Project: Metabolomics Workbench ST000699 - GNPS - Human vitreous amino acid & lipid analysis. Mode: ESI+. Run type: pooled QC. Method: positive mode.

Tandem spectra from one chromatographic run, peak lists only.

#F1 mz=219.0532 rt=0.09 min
strong (>30%): 98.970
medium (5-30%): 158.987 159.023 176.997 116.979
weak (<5%): 54.985 177.032 56.963 99.972

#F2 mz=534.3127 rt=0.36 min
strong (>30%): 534.318
medium (5-30%): 112.894 114.895 373.359 264.944 517.273 262.774 372.885 370.879 209.881

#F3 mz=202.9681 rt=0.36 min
strong (>30%): 120.960
medium (5-30%): 104.985 96.918

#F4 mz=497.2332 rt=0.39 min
strong (>30%): 497.234 316.920 136.940
medium (5-30%): 218.943 234.915 300.946 398.924 332.893
weak (<5%): 414.897

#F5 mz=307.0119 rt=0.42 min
strong (>30%): 307.013
medium (5-30%): 166.948 112.895 160.039
weak (<5%): 167.089 114.898 136.940 224.984 133.029 225.034

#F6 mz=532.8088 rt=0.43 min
strong (>30%): 532.815 450.801 434.826 336.892 112.896 270.828 236.915 136.938 488.834 334.893

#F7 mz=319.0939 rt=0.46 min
strong (>30%): 319.095
medium (5-30%): 138.938 136.940 220.939 218.942 236.914
weak (<5%): 274.912 94.930 221.032 122.925

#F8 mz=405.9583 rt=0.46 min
strong (>30%): 405.956 346.018
medium (5-30%): 302.028 284.017 214.048
weak (<5%): 286.007 242.007 347.021

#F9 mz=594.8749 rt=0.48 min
strong (>30%): 496.890 136.939 316.919 234.915 496.915 218.941 534.850 300.953
medium (5-30%): 414.901 316.932

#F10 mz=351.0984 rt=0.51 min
strong (>30%): 351.102
medium (5-30%): 252.914 220.174 291.045 269.077 186.997 136.946
weak (<5%): 269.147 268.993 291.035

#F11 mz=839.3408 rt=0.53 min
strong (>30%): 453.167 425.136
medium (5-30%): 839.337

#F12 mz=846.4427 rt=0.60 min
strong (>30%): 415.211 432.237
medium (5-30%): 846.440 119.086 281.139
weak (<5%): 135.081 397.202 295.118
